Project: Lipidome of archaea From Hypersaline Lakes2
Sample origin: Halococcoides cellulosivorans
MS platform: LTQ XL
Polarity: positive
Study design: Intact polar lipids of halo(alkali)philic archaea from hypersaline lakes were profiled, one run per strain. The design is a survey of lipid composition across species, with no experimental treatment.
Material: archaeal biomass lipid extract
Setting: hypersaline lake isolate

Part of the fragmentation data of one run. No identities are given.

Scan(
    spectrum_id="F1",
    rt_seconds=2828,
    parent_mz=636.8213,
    mzs=[133.128,177.142,221.182,229.787,251.789,265.285,273.712,309.329,317.885,353.282,376.993,383.364,398.778,399.486,420.856,442.799,493.959,494.656,503.088,504.072,574.928,584.179,606.291,607.255,608.439,618.746,619.650,625.431,626.185,627.908,628.559,629.225],
    intensities=[3,6,4,6,6,5,8,3,4,3,5,3,4,3,4,2,3,3,47,8,2,8,6,2,3,3,5,3,7,100,33,15]
)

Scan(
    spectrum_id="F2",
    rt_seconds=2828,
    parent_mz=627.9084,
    mzs=[177.188,207.834,221.171,239.247,243.291,251.747,265.134,273.715,294.863,295.871,309.091,311.083,317.721,332.904,339.363,340.339,354.907,376.762,383.184,399.011,420.208,420.919,449.963,459.001,472.465,480.976,494.389,503.005,506.478,513.841,575.022,584.163,603.189,605.759,606.679,608.480],
    intensities=[8,11,16,3,4,16,11,8,5,11,4,3,6,3,10,3,14,10,6,7,3,3,3,5,4,5,24,100,4,6,2,16,4,18,3,4]
)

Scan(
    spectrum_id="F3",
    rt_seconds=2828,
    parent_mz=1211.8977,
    mzs=[265.256,309.376,313.385,351.415,353.303,357.364,397.412,441.429,483.387,485.316,487.528,529.608,573.294,576.815,617.576,645.597,659.543,661.435,705.520,708.684,749.643,793.453,797.609,837.481,841.444,842.554,899.931,903.882,947.765,987.571,988.673,1079.583,1105.206,1123.752,1167.735,1168.682],
    intensities=[41,64,74,32,85,100,35,53,35,38,50,56,30,30,36,23,53,60,24,28,77,32,42,22,58,25,25,27,73,68,26,41,28,56,82,35]
)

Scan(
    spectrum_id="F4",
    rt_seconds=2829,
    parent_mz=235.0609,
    mzs=[163.192,165.420,199.175,217.100],
    intensities=[6,5,13,100]
)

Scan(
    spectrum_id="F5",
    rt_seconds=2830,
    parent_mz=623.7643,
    mzs=[133.135,177.168,221.270,229.787,251.821,273.835,295.802,313.353,339.923,342.012,357.293,363.745,364.414,385.999,407.672,408.349,480.766,502.918,571.218,593.171,605.882,606.703,615.158,616.147],
    intensities=[2,3,4,4,4,5,5,3,2,6,3,5,3,7,3,2,2,18,6,4,2,3,100,9]
)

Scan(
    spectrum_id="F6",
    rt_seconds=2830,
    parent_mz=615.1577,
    mzs=[133.145,175.145,177.100,207.863,221.186,221.987,251.836,265.126,273.757,295.691,309.162,313.386,317.689,319.716,326.354,339.656,341.915,353.248,354.240,357.342,363.796,364.733,385.758,397.446,450.045,480.790,494.293,495.132,503.050,503.940,518.182,524.658,561.898,571.147,577.247,593.020],
    intensities=[13,4,14,11,15,4,23,11,27,17,8,17,4,11,5,3,31,11,3,17,40,5,13,4,4,9,14,6,100,6,5,4,4,29,4,33]
)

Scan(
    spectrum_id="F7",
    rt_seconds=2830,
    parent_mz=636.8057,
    mzs=[177.215,221.211,251.838,265.263,295.708,317.759,376.850,377.835,383.311,398.927,420.721,450.024,494.600,503.112,504.111,584.133,606.182,618.554,619.655,625.644,627.073,628.158,629.163],
    intensities=[5,4,6,2,6,3,5,2,3,4,3,2,2,43,5,7,5,3,7,7,20,100,13]
)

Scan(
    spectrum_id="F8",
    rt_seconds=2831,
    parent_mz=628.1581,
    mzs=[133.025,177.123,221.152,251.042,251.722,262.213,265.221,273.788,309.211,317.876,332.915,339.403,340.177,353.357,354.303,354.982,361.888,383.002,398.687,421.191,443.306,450.232,494.272,495.185,503.062,506.539,513.769,530.209,550.518,559.090,583.956,584.602,604.249,605.970,606.636,608.465],
    intensities=[6,8,15,2,12,2,8,7,7,3,3,7,3,5,3,8,2,3,10,3,2,3,8,7,100,5,5,3,3,3,6,6,2,10,2,3]
)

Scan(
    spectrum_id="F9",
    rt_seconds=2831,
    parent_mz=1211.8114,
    mzs=[265.289,309.159,353.261,354.250,357.287,397.112,399.243,441.206,444.715,485.429,533.155,573.251,577.579,617.318,621.245,661.440,683.787,705.346,749.686,753.784,771.543,793.825,797.714,837.620,841.528,885.643,987.617,991.687,1017.912,1018.822,1079.898,1080.897,1123.939,1124.713,1167.782,1168.854],
    intensities=[56,42,60,18,94,69,22,45,19,30,27,68,22,64,24,26,21,44,41,19,26,18,59,33,33,40,76,19,22,19,50,66,29,64,100,27]
)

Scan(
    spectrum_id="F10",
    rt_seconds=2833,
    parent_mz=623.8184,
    mzs=[133.123,177.152,221.229,251.821,273.948,309.295,313.377,317.824,320.056,341.845,357.286,363.909,385.817,407.952,429.737,494.265,495.235,503.089,504.118,518.161,571.195,593.214,605.103,606.321,607.019,614.977,615.674,616.831],
    intensities=[3,3,4,7,8,3,5,3,3,6,5,9,8,7,3,4,2,35,5,2,8,9,3,6,2,100,52,3]
)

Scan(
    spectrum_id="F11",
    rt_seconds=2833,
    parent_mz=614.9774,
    mzs=[177.152,199.209,221.239,243.130,251.803,265.182,283.160,309.219,317.833,319.756,341.731,353.271,357.402,363.900,385.753,386.403,397.285,407.770,408.462,430.201,458.778,481.248,489.380,494.428,495.211,502.887,503.710,524.466,548.872,549.761,561.936,571.232,577.303,591.599,593.185,608.367],
    intensities=[18,13,22,10,22,6,5,10,10,16,31,8,25,37,31,7,9,8,6,7,6,4,6,25,4,100,43,5,6,4,6,29,5,11,29,6]
)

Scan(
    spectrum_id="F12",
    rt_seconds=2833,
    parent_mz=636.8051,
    mzs=[177.158,221.279,229.789,265.250,273.829,317.674,339.382,354.772,376.877,398.786,420.834,449.781,471.808,494.531,503.102,504.108,574.839,584.268,605.911,606.851,618.855,619.548,620.388,625.674,627.030,628.223,629.246],
    intensities=[5,4,4,3,8,3,4,2,4,4,3,2,2,3,41,7,2,8,5,3,3,4,4,9,16,100,8]
)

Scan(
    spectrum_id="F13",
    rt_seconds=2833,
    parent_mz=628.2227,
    mzs=[199.155,221.254,228.770,229.746,239.175,243.179,250.993,265.281,273.726,282.241,309.140,332.912,338.923,339.709,353.275,354.035,355.014,376.738,383.441,397.156,398.711,442.381,459.112,462.957,481.067,502.881,503.593,506.691,550.575,559.685,583.908,584.540,603.559,605.907,606.803,608.487],
    intensities=[15,32,5,19,4,9,4,12,16,5,9,5,6,9,8,5,18,16,11,8,6,4,5,5,9,100,45,6,4,5,11,7,7,16,5,14]
)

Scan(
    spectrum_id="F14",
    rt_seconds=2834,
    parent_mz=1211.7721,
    mzs=[265.304,309.369,353.231,354.401,357.289,395.264,397.276,439.357,441.332,485.403,529.420,533.376,573.569,577.235,617.500,661.532,665.663,705.539,710.387,749.549,753.500,771.679,797.540,815.806,838.647,842.545,903.677,925.359,926.689,973.529,987.753,1017.625,1079.860,1123.808,1167.706,1168.771],
    intensities=[53,40,51,19,77,25,41,25,79,55,22,25,100,35,48,31,39,37,20,64,50,33,68,22,25,23,23,20,19,20,65,23,46,92,48,30]
)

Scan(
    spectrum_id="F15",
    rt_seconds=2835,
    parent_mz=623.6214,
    mzs=[133.058,177.132,221.188,229.842,251.759,265.236,273.823,295.724,309.344,313.233,317.666,319.986,341.997,353.426,357.235,363.934,385.780,386.430,407.882,429.737,430.522,480.680,494.468,503.078,504.061,549.178,562.190,570.918,571.688,593.231,605.059,606.227,607.185,608.461,615.013,615.674],
    intensities=[4,6,5,7,6,4,8,4,3,5,4,5,11,2,6,11,7,3,6,4,2,2,6,43,6,3,2,5,5,13,3,6,4,3,100,45]
)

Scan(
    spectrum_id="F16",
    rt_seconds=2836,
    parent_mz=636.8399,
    mzs=[221.192,229.805,265.207,273.808,295.850,309.251,317.689,355.125,376.955,398.898,420.763,494.330,503.119,504.076,584.163,605.784,606.709,618.751,619.598,625.734,627.017,628.320],
    intensities=[5,5,2,5,5,2,3,4,4,6,3,3,32,6,6,3,3,2,4,9,17,100]
)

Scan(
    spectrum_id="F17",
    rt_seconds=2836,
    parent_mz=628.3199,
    mzs=[177.209,221.153,229.839,238.198,250.777,251.797,265.167,287.248,309.134,353.053,354.918,374.984,376.797,396.980,397.693,398.746,427.711,459.199,465.051,472.303,494.532,503.027,504.047,508.105,515.220,530.739,551.766,552.719,582.759,584.041,603.494,605.368,606.268,607.166,608.522,618.693],
    intensities=[10,19,9,3,5,20,7,3,10,8,10,3,10,3,3,8,3,6,5,4,25,100,6,5,3,5,3,3,3,14,5,4,9,4,3,4]
)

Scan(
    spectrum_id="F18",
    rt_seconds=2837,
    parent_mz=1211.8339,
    mzs=[265.294,309.359,311.263,313.315,355.357,357.355,358.203,397.429,441.376,485.274,529.350,573.299,617.234,618.655,639.802,661.189,705.544,749.520,753.369,793.617,816.091,837.365,841.495,881.606,899.799,925.694,948.882,987.712,988.757,1017.749,1035.881,1036.912,1061.550,1079.867,1123.967,1167.935],
    intensities=[38,76,15,58,16,45,23,32,33,28,42,35,78,25,16,27,53,81,28,49,15,17,19,43,19,21,16,58,48,16,19,23,19,33,61,100]
)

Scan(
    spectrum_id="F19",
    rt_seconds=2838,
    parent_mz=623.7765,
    mzs=[133.145,177.179,221.269,251.787,265.208,273.787,295.858,313.336,317.659,341.975,357.304,363.748,385.897,407.981,429.897,502.832,503.600,571.115,593.050,593.706,606.583,615.145,616.205],
    intensities=[3,3,3,4,2,4,4,3,3,6,3,4,7,5,2,18,12,7,4,4,4,100,9]
)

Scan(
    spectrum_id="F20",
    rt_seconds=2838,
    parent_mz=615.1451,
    mzs=[133.168,177.136,199.250,221.276,229.764,243.234,250.861,265.256,273.807,295.856,309.301,313.235,316.961,317.779,319.703,341.787,353.221,357.202,364.026,385.750,407.966,429.728,441.300,450.020,473.661,480.370,481.147,503.004,503.909,507.560,561.855,570.867,571.631,591.572,593.121,606.475],
    intensities=[10,10,13,22,18,5,6,8,14,12,6,9,4,9,11,28,9,11,34,16,4,6,3,5,4,4,3,100,4,4,4,23,5,5,21,3]
)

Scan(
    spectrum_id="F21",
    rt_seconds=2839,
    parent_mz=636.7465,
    mzs=[133.163,177.096,207.779,221.189,251.736,265.201,273.704,295.852,309.196,317.940,354.999,376.703,383.404,399.035,406.299,407.472,420.959,443.080,494.265,503.133,504.142,513.529,584.225,606.295,618.647,619.554,620.544,625.628,627.055,628.155,629.158],
    intensities=[3,4,2,5,8,3,5,6,3,3,5,4,3,5,2,3,3,3,4,41,4,3,6,4,2,5,2,11,21,100,13]
)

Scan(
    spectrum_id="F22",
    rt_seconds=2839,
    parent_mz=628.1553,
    mzs=[177.169,199.097,221.210,229.737,240.223,243.142,250.723,265.280,295.690,309.287,339.724,353.352,354.802,375.970,377.056,383.340,398.701,414.720,442.789,448.930,458.878,462.846,481.032,494.311,495.164,503.051,529.458,530.456,552.894,564.490,582.643,584.197,603.455,606.295,608.387,619.271],
    intensities=[15,7,16,17,4,5,3,9,9,6,4,5,11,3,17,5,6,4,3,3,4,3,7,13,10,100,3,2,4,3,4,15,3,16,4,3]
)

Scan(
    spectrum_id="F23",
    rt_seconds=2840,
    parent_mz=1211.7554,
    mzs=[309.319,313.215,357.302,397.417,400.822,441.332,442.314,465.232,485.465,489.734,530.463,573.157,577.121,665.618,705.700,709.350,749.260,793.512,815.573,837.333,841.438,859.362,865.691,899.479,928.563,970.837,987.449,988.826,991.763,1035.585,1079.844,1080.773,1123.883,1124.752,1140.032,1167.715],
    intensities=[33,39,42,67,29,38,20,32,35,22,39,72,33,30,39,21,57,29,50,20,62,20,23,21,30,27,63,42,29,42,100,25,57,27,20,37]
)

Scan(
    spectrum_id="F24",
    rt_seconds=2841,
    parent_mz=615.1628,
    mzs=[239.188,243.150,251.868,265.128,267.251,273.723,282.308,295.833,309.272,313.362,317.737,319.766,326.273,339.817,341.927,353.276,357.268,358.323,363.717,385.780,397.291,407.796,429.990,436.795,441.471,463.428,480.438,494.317,495.156,502.849,503.537,571.201,577.322,591.517,592.960,593.677],
    intensities=[6,8,33,26,8,30,10,13,6,24,15,20,6,9,50,11,23,7,42,23,7,8,5,5,7,8,12,24,12,100,59,36,12,9,40,11]
)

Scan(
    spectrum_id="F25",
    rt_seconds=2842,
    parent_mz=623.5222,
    mzs=[133.142,177.223,221.214,229.825,252.317,265.170,295.840,309.350,313.339,317.751,319.948,339.860,342.007,357.205,363.989,385.736,386.404,407.909,427.879,429.702,459.074,480.566,503.071,504.170,549.238,561.885,570.977,571.596,593.219,594.202,605.232,606.259,607.115,608.581,615.003,615.631],
    intensities=[4,6,4,5,2,4,8,4,5,5,5,3,14,7,13,8,6,6,2,4,2,3,49,7,2,3,7,8,11,3,3,7,5,3,100,44]
)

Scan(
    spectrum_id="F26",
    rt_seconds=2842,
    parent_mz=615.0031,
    mzs=[133.148,199.143,221.277,250.926,251.876,274.284,295.831,309.193,313.306,317.718,319.787,341.834,353.135,357.414,363.758,385.979,406.032,427.770,430.079,436.496,441.289,473.914,480.519,481.274,494.170,502.937,504.007,504.949,561.918,564.604,571.171,577.050,591.498,592.870,593.647,595.650],
    intensities=[6,7,16,9,18,7,16,6,14,4,32,33,5,12,14,12,7,3,4,5,6,5,4,7,24,100,5,3,9,5,28,5,8,20,7,4]
)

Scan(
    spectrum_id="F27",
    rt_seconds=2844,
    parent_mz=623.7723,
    mzs=[133.102,177.200,221.177,229.888,265.132,273.813,313.262,317.845,339.705,341.998,357.237,363.831,385.758,386.388,407.799,429.779,494.548,503.117,504.085,570.946,571.642,593.204,605.465,606.773,615.010,615.719],
    intensities=[4,5,5,4,3,8,5,5,3,8,5,7,5,3,4,3,2,40,5,5,4,8,2,7,100,50]
)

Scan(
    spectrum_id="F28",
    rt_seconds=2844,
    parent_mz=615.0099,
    mzs=[199.215,221.275,229.778,243.179,251.753,265.225,283.347,313.223,317.693,319.850,327.051,339.812,341.987,353.332,357.334,363.873,383.882,385.831,407.744,436.286,449.743,450.773,458.937,463.323,472.056,494.382,496.292,502.859,503.693,517.971,561.881,564.454,571.075,577.326,593.041,594.036],
    intensities=[7,24,30,15,16,11,4,18,6,19,5,5,30,5,22,30,6,20,11,5,8,7,5,6,4,26,8,100,24,4,8,7,33,7,39,4]
)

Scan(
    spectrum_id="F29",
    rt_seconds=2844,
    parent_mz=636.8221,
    mzs=[133.128,177.095,221.132,229.774,265.279,273.817,317.732,339.393,354.974,376.725,383.319,397.239,398.797,399.804,406.285,407.487,420.935,443.041,494.228,495.096,503.088,504.122,575.356,583.987,584.882,606.191,608.615,617.614,618.857,619.508,620.367,625.666,626.974,627.979,628.619,629.277],
    intensities=[5,7,7,6,4,9,5,6,4,6,5,3,4,3,5,3,5,4,4,3,54,10,3,7,6,9,3,3,5,6,5,15,26,100,39,18]
)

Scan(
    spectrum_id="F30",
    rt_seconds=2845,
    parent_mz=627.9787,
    mzs=[177.199,199.196,243.204,252.288,265.170,272.929,274.291,277.188,283.242,311.292,317.980,339.408,353.232,355.262,361.806,371.422,376.745,396.934,397.966,398.711,420.440,421.140,427.682,451.177,462.537,481.562,494.471,502.917,503.698,513.693,574.385,583.688,603.563,605.321,606.116,608.559],
    intensities=[13,10,6,5,9,6,8,4,5,6,7,9,7,8,8,4,15,7,8,5,6,8,6,4,4,5,15,100,21,11,5,12,15,4,9,5]
)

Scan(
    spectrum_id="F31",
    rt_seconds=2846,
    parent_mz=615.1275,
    mzs=[177.109,229.792,239.159,251.770,265.126,273.728,295.952,309.376,313.285,317.752,319.926,341.701,342.394,353.182,357.176,363.969,383.977,385.729,386.383,397.262,407.755,459.206,480.245,480.914,494.494,495.667,503.006,503.979,548.994,561.934,564.535,570.918,571.585,577.242,591.354,593.094],
    intensities=[11,22,5,20,11,11,9,11,16,6,11,31,10,8,15,30,4,14,5,6,7,4,5,5,21,5,100,6,7,4,4,14,8,5,6,24]
)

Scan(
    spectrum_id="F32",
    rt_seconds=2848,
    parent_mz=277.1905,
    mzs=[199.197,217.181,217.990,231.097,259.249],
    intensities=[23,100,7,3,25]
)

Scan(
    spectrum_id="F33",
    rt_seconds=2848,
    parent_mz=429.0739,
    mzs=[129.126,217.154,235.140,269.233,324.358,366.116,367.275,382.195,384.339,385.329,409.259,410.127,411.276,412.130],
    intensities=[2,4,100,5,2,8,2,29,42,10,5,7,13,17]
)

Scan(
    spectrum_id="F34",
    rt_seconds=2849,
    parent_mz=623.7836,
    mzs=[133.135,177.166,207.779,221.231,229.794,251.801,265.198,273.828,295.719,309.326,313.356,317.773,319.969,341.948,357.294,358.436,363.848,385.950,408.030,429.798,480.713,494.259,503.156,504.101,549.017,561.826,562.488,571.220,593.334,605.553,606.571,613.760,614.926,615.651],
    intensities=[3,5,3,4,6,5,4,7,7,2,4,4,3,8,4,2,6,9,5,3,2,3,34,7,2,2,2,7,7,5,6,4,100,47]
)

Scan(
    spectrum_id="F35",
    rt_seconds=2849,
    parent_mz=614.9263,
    mzs=[199.221,207.871,221.268,243.119,265.220,274.320,295.803,309.258,317.967,319.777,341.815,353.418,358.400,363.880,386.028,407.975,450.330,459.041,480.122,481.276,494.367,495.138,502.872,503.556,504.465,532.049,548.808,561.867,564.424,571.146,571.774,577.185,591.540,592.902,593.717,604.173],
    intensities=[12,6,37,12,17,4,21,8,7,21,36,7,4,30,19,14,11,9,4,9,20,5,100,56,5,4,5,4,4,41,5,6,12,19,8,4]
)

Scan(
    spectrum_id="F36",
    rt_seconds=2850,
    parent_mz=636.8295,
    mzs=[133.096,177.094,221.225,252.961,265.178,309.302,317.733,353.269,355.163,356.110,377.174,378.087,383.412,398.720,406.234,407.491,420.911,487.559,493.425,494.329,503.134,504.035,575.039,583.831,584.785,606.351,607.315,608.591,617.438,618.505,619.649,620.682,625.718,627.085,627.947,628.828],
    intensities=[4,8,7,2,5,3,4,4,6,3,5,3,6,6,5,6,4,3,3,4,65,6,3,6,5,9,4,3,5,6,15,5,11,39,100,67]
)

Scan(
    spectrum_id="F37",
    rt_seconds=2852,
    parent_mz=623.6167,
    mzs=[133.152,177.176,207.791,221.161,229.744,273.873,295.689,313.325,317.764,320.011,341.760,353.382,357.212,363.927,385.747,408.096,429.813,451.953,471.815,480.682,494.220,503.155,504.090,517.986,549.258,561.920,570.913,571.598,593.258,594.189,605.284,606.267,607.227,613.279,614.952,615.782],
    intensities=[3,4,3,5,7,9,7,5,5,5,6,2,7,11,7,5,2,2,2,2,4,37,6,2,2,4,7,5,8,3,6,6,3,2,100,49]
)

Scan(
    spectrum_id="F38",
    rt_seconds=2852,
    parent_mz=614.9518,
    mzs=[177.053,207.757,221.117,221.821,251.725,265.222,287.171,295.771,313.262,317.906,319.682,320.393,326.289,342.044,353.272,357.276,358.394,363.820,385.846,419.433,441.469,480.730,481.587,494.650,503.118,504.141,518.102,547.216,549.328,562.004,570.937,571.616,591.849,593.093,593.990,596.031],
    intensities=[14,6,21,3,26,13,3,7,16,6,15,5,4,30,7,14,3,19,14,4,3,6,4,18,100,6,3,3,6,4,21,7,5,17,5,4]
)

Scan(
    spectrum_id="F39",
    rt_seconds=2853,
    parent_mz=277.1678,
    mzs=[199.178,217.109,259.076],
    intensities=[18,100,14]
)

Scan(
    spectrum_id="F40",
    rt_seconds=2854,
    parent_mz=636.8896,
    mzs=[133.126,177.127,251.894,265.136,273.965,309.207,317.766,355.087,376.749,377.456,399.076,399.990,406.365,407.395,420.121,494.407,502.881,503.560,530.198,574.998,584.248,585.152,606.827,608.383,616.772,617.470,618.732,619.685,620.706,626.092,627.192,628.218,629.162,634.589],
    intensities=[2,5,5,3,7,3,4,3,3,3,6,3,3,4,2,4,24,20,3,3,6,3,3,3,2,3,5,11,4,13,22,100,19,3]
)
